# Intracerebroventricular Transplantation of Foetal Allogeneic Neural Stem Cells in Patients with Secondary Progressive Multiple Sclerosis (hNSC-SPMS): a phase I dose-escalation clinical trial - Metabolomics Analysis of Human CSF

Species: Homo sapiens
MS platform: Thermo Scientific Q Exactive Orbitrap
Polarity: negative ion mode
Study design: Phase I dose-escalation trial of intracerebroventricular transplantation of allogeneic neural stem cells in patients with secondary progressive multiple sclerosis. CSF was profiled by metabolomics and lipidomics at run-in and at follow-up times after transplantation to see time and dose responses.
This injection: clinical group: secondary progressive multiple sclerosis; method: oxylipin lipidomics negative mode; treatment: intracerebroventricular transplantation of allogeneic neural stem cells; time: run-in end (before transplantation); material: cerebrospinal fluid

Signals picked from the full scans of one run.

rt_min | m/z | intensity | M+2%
4.18 | 305.9635 | 3.5e4 | -
4.18 | 530.0499 | 3.2e4 | -
4.18 | 284.9743 | 3.2e4 | -
4.18 | 274.9719 | 3.1e4 | -
4.18 | 434.9624 | 3.1e4 | -
4.18 | 380.9968 | 2.1e4 | -
4.18 | 517.0306 | 2.1e4 | -
4.18 | 313.1815 | 3.2e4 | -
4.18 | 375.1460 | 3.1e4 | -
4.18 | 199.1697 | 2.5e4 | -
4.18 | 393.1051 | 2.4e4 | -
4.18 | 581.0478 | 2.3e4 | -
4.19 | 289.9369 | 4.6e4 | -
4.19 | 303.9886 | 4.5e4 | -
4.19 | 382.2965 | 2.7e4 | -
4.19 | 385.3073 | 2.4e4 | -
4.19 | 339.2154 | 2.2e4 | -
4.20 | 271.2280 | 1.6e5 | -
4.20 | 507.2235 | 4.6e4 | -
4.21 | 292.9953 | 2.9e4 | -
4.22 | 435.0821 | 7.2e4 | 20
4.22 | 302.0227 | 3.7e4 | -
4.22 | 479.1082 | 3.4e4 | -
4.22 | 795.3759 | 3.1e4 | -
4.22 | 222.6834 | 2.9e4 | -
4.22 | 425.0535 | 1.9e5 | 54
4.22 | 439.0538 | 2.5e4 | -
4.22 | 269.0343 | 2.3e4 | -
4.22 | 429.0470 | 2.2e4 | -
4.22 | 303.0201 | 1.9e4 | -
4.23 | 349.0554 | 9.1e4 | 42
4.23 | 283.0860 | 8.8e4 | -
4.23 | 291.0161 | 8.7e4 | -
4.23 | 226.9866 | 6.4e4 | -
4.23 | 233.0280 | 5.3e4 | -
4.23 | 367.0139 | 3.5e4 | -
4.24 | 333.1359 | 3.0e5 | 5
4.24 | 223.3754 | 7.6e4 | -
4.24 | 323.1066 | 6.9e4 | -
4.24 | 401.1228 | 3.5e4 | -
4.24 | 365.0734 | 2.6e4 | -
4.24 | 377.1621 | 2.3e4 | -
4.24 | 325.1038 | 2.0e4 | -
4.24 | 383.2416 | 1.9e5 | -
4.24 | 451.2294 | 2.4e4 | -
4.25 | 365.1405 | 1.2e5 | -
4.25 | 243.1966 | 4.8e4 | -
4.25 | 505.0515 | 3.7e4 | -
4.25 | 373.2128 | 3.3e4 | -
4.25 | 584.1387 | 2.0e4 | -
4.26 | 559.3852 | 6.0e4 | -
4.26 | 284.9743 | 5.9e4 | -
4.27 | 499.0724 | 2.4e5 | 53
4.27 | 463.0957 | 1.6e5 | 19
4.27 | 313.2385 | 7.3e4 | -
4.27 | 242.0377 | 7.1e4 | -
4.27 | 222.6794 | 5.6e4 | -
4.27 | 553.1273 | 5.2e4 | 30
4.27 | 168.0188 | 2.5e4 | -
4.27 | 238.6725 | 2.0e4 | -
4.27 | 167.0192 | 2.3e5 | -
4.27 | 509.1005 | 1.6e5 | 27
4.27 | 243.0356 | 4.3e4 | -
4.27 | 389.2549 | 2.1e4 | -
4.29 | 375.0246 | 1.2e5 | 16
4.29 | 409.0220 | 6.3e4 | 55
4.29 | 377.0391 | 3.4e4 | -
4.29 | 358.0136 | 3.1e4 | -
4.29 | 355.1117 | 2.7e4 | -
4.29 | 321.1743 | 2.6e4 | -
4.29 | 595.0086 | 2.6e4 | -
4.29 | 441.0328 | 2.4e4 | -
4.29 | 359.0106 | 2.3e4 | -
4.29 | 297.2435 | 2.7e5 | -
4.29 | 527.0206 | 2.6e5 | 31
4.29 | 311.2229 | 1.2e5 | -
4.29 | 436.9704 | 8.7e4 | 19
4.29 | 573.0261 | 6.6e4 | 26
4.29 | 562.9972 | 3.8e4 | -
4.29 | 171.1381 | 3.2e4 | -
4.29 | 391.2703 | 2.5e4 | -
4.29 | 365.2309 | 2.2e4 | -
4.29 | 333.2048 | 2.0e4 | -
4.30 | 299.2229 | 4.7e4 | -
4.30 | 195.0143 | 2.7e4 | -
4.31 | 282.9949 | 8.6e4 | -
4.31 | 374.3276 | 5.5e4 | -
4.31 | 485.0201 | 4.7e4 | -
4.31 | 365.0347 | 3.1e4 | -
4.31 | 499.0207 | 2.0e4 | -
4.31 | 307.0472 | 4.9e4 | -
4.31 | 433.0120 | 3.2e4 | -
4.31 | 479.0173 | 2.7e4 | -
4.32 | 364.2859 | 3.4e4 | -
4.33 | 472.3393 | 2.6e4 | -
4.33 | 301.0232 | 1.9e5 | -
4.33 | 415.3177 | 1.5e5 | -
4.33 | 381.0535 | 5.2e4 | -
4.33 | 558.0173 | 3.8e4 | -
4.33 | 525.0413 | 3.0e4 | -
4.33 | 295.2282 | 2.5e4 | -
4.33 | 415.0033 | 2.1e4 | -
4.34 | 317.0714 | 1.6e5 | -
4.34 | 627.1646 | 1.1e5 | 43
4.34 | 269.0340 | 8.3e4 | -
4.34 | 425.0536 | 5.9e4 | 46
4.34 | 403.1106 | 5.1e4 | -
4.34 | 519.1030 | 3.6e4 | -
4.34 | 363.0767 | 3.3e4 | -
4.34 | 292.9951 | 3.3e4 | -
4.34 | 353.0488 | 2.2e4 | -
4.34 | 416.0018 | 2.2e4 | -
4.34 | 458.0010 | 2.1e4 | -
4.34 | 463.0593 | 1.2e5 | 18
4.34 | 313.6574 | 1.1e5 | -
4.34 | 517.0462 | 5.5e4 | 63
4.34 | 459.0071 | 5.2e4 | -
4.34 | 312.5069 | 5.0e4 | -
4.34 | 428.3013 | 4.8e4 | -
4.34 | 437.0247 | 3.6e4 | -
4.34 | 413.0031 | 2.6e4 | -
4.35 | 312.4977 | 8.3e4 | -
4.35 | 291.1604 | 3.9e4 | -
4.35 | 318.9803 | 3.0e4 | -
4.35 | 527.0754 | 2.2e4 | -
4.35 | 456.3445 | 2.1e4 | -
4.35 | 313.4954 | 1.9e4 | -
4.36 | 409.2727 | 1.0e5 | -
4.36 | 411.2695 | 2.9e4 | -
4.36 | 521.0826 | 1.7e5 | 30
4.36 | 585.0991 | 7.3e4 | -
4.37 | 300.0255 | 2.7e5 | -
4.37 | 575.0702 | 5.1e4 | 66
4.37 | 367.0141 | 3.0e4 | -
4.37 | 302.0227 | 2.8e4 | -
4.37 | 587.0966 | 2.3e4 | -
4.38 | 407.2569 | 1.2e5 | -
4.38 | 379.1563 | 4.4e4 | -
4.39 | 137.0261 | 2.2e5 | -
4.39 | 436.0827 | 7.0e4 | -
4.39 | 633.0365 | 5.3e4 | -
4.39 | 279.1636 | 2.6e5 | -
4.39 | 165.8153 | 2.4e5 | -
4.39 | 357.0138 | 2.1e5 | -
4.39 | 166.8107 | 1.8e5 | -
4.39 | 103.0386 | 1.6e5 | -
4.39 | 233.0279 | 1.3e5 | -
4.39 | 358.9930 | 7.7e4 | -
4.39 | 165.5558 | 6.0e4 | -
4.40 | 166.2625 | 3.2e5 | -
4.40 | 168.0189 | 1.9e5 | -
4.40 | 193.0352 | 1.8e5 | -
4.40 | 136.9720 | 1.7e5 | -
4.40 | 152.9671 | 1.5e5 | -
4.40 | 477.1288 | 1.3e5 | -
4.40 | 301.0056 | 1.1e5 | -
4.40 | 487.0217 | 8.0e4 | -
4.40 | 209.3822 | 6.6e4 | -
4.40 | 151.9873 | 6.0e4 | -
4.40 | 136.0467 | 4.9e4 | -
4.40 | 377.2729 | 2.7e5 | -
4.40 | 165.8183 | 1.8e5 | -
4.40 | 409.0220 | 1.2e5 | -
4.40 | 164.5874 | 1.1e5 | -
4.40 | 166.7748 | 1.0e5 | -
4.40 | 213.0423 | 6.7e4 | -
4.40 | 213.0249 | 6.5e4 | -
4.40 | 233.0154 | 6.4e4 | -
4.40 | 132.9764 | 5.7e4 | -
4.40 | 299.2590 | 5.5e4 | -
4.41 | 632.0359 | 1.6e5 | -
4.41 | 427.0675 | 1.5e5 | -
4.41 | 179.0190 | 1.1e5 | -
4.41 | 505.0515 | 8.8e4 | -
4.41 | 195.0144 | 8.0e4 | -
4.41 | 377.1616 | 7.6e4 | -
4.41 | 212.0452 | 7.5e4 | -
4.41 | 323.1685 | 6.6e4 | -
4.41 | 532.0194 | 5.5e4 | -
4.41 | 224.0314 | 1.9e5 | -
4.41 | 291.1601 | 5.8e4 | -
4.41 | 248.9603 | 5.5e4 | -
4.42 | 221.1542 | 2.5e5 | -
4.42 | 101.9323 | 7.5e4 | -
4.42 | 455.0721 | 7.2e4 | -
4.42 | 449.2544 | 6.7e4 | -
4.42 | 497.0925 | 6.4e4 | -
4.42 | 155.0815 | 4.5e4 | -
4.42 | 143.0451 | 4.3e4 | -
4.42 | 156.9800 | 6.9e4 | -
4.42 | 583.1386 | 6.2e4 | -
4.42 | 447.0810 | 5.6e4 | -
4.42 | 451.0226 | 5.1e4 | -
4.42 | 729.3655 | 4.9e4 | -
4.42 | 149.0709 | 3.6e4 | -
4.43 | 250.1447 | 1.6e5 | -
4.43 | 241.1804 | 8.7e4 | -
4.43 | 349.2361 | 5.6e4 | -
4.43 | 311.2593 | 5.2e4 | -
4.43 | 121.0394 | 5.0e4 | -
